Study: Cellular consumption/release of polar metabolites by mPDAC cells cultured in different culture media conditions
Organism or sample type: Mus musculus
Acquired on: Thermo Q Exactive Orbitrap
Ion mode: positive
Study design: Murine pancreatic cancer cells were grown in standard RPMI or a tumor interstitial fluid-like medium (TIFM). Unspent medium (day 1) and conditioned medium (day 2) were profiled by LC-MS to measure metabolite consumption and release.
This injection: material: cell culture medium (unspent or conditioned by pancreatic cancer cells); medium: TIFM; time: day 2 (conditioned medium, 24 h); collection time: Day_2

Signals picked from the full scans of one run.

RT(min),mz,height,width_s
7.38,104.071,1.3e7,5
7.38,189.088,7.0e6,10
7.38,211.070,3.0e6,10
7.46,139.051,1.2e7,8
7.46,190.108,5.8e6,36
7.46,152.057,1.8e6,12
7.52,163.081,2.4e6,11
7.56,261.091,1.0e6,12
7.58,130.087,4.1e7,7
7.58,129.103,1.1e6,13
7.58,263.153,1.1e6,12
7.60,265.159,6.0e6,12
7.62,72.081,6.6e6,10
7.62,338.343,1.8e6,81
7.64,136.107,1.5e6,13
7.70,118.087,1.4e8,10
7.70,123.103,5.0e6,12
7.70,159.113,2.6e6,13
7.72,171.113,7.6e6,161
7.72,251.119,4.8e6,10
7.74,72.081,6.6e6,11
7.86,246.109,7.0e6,14
7.92,194.103,5.4e6,13
7.94,70.065,9.2e6,6
7.96,183.116,9.4e6,13
7.96,116.059,2.3e6,8
7.96,116.082,1.3e6,6
7.98,116.065,1.9e6,7
7.98,121.092,1.8e6,14
8.00,74.079,4.5e6,10
8.00,157.098,4.3e6,15
8.02,116.071,5.9e8,14
8.02,121.088,2.9e8,14
8.02,117.074,3.3e7,14
8.02,70.065,1.2e7,8
8.02,120.084,8.8e6,14
8.02,231.134,4.7e6,9
8.02,236.151,3.5e6,11
8.06,81.045,1.1e6,19
8.08,122.082,3.2e7,18
8.08,116.067,3.9e6,13
8.08,327.159,1.4e6,13
8.10,189.124,5.3e6,13
8.10,121.084,1.9e6,14
8.10,438.228,1.5e6,8
8.12,197.151,1.4e6,14
8.16,344.151,4.5e6,12
8.16,339.195,1.9e6,12
8.16,361.120,1.1e6,11
8.16,509.222,1.0e6,11
8.18,345.146,2.1e7,12
8.18,340.191,8.4e6,12
8.18,323.164,2.5e6,12
8.18,510.218,2.1e6,9
8.18,194.085,1.5e6,28
8.18,155.093,1.4e6,19
8.18,504.239,9.9e5,8
8.20,105.043,2.8e6,18
8.20,221.102,1.8e6,13
8.20,158.093,1.6e6,14
8.22,180.075,3.7e7,14
8.22,182.082,3.7e7,14
8.22,212.096,3.4e7,51
8.22,136.076,3.9e6,14
8.22,234.078,3.8e6,18
8.22,279.094,1.9e6,19
8.22,191.112,1.0e6,19
8.24,165.055,3.4e6,14
8.24,284.049,2.3e6,20
8.24,179.072,1.2e6,13
8.24,175.120,1.2e6,14
8.41,162.121,5.1e6,11
8.43,162.093,2.7e6,10
8.43,162.124,2.4e6,10
8.45,124.087,1.0e6,58
8.47,162.113,1.0e9,13
8.47,83.061,1.6e6,80
8.49,163.110,3.1e6,12
8.51,162.107,6.3e6,12
8.51,162.134,1.8e6,13
8.51,162.126,1.5e6,10
8.55,194.118,1.5e6,171
8.57,144.102,6.8e6,12
8.63,385.130,1.3e6,13
8.63,162.107,1.2e6,5
8.63,399.177,1.1e6,14
8.67,171.071,2.0e7,12
8.67,108.084,1.3e6,6
8.69,166.054,1.0e7,13
8.69,154.044,9.9e5,12
8.73,104.071,2.0e7,43
8.77,246.109,1.8e7,14
8.79,204.099,4.5e6,13
8.79,106.087,1.7e6,18
8.81,235.121,1.8e6,11
8.85,180.087,3.1e6,11
8.95,90.055,3.6e6,5
9.03,258.111,3.5e6,13
9.11,713.068,1.6e6,13
9.15,124.071,2.0e6,6
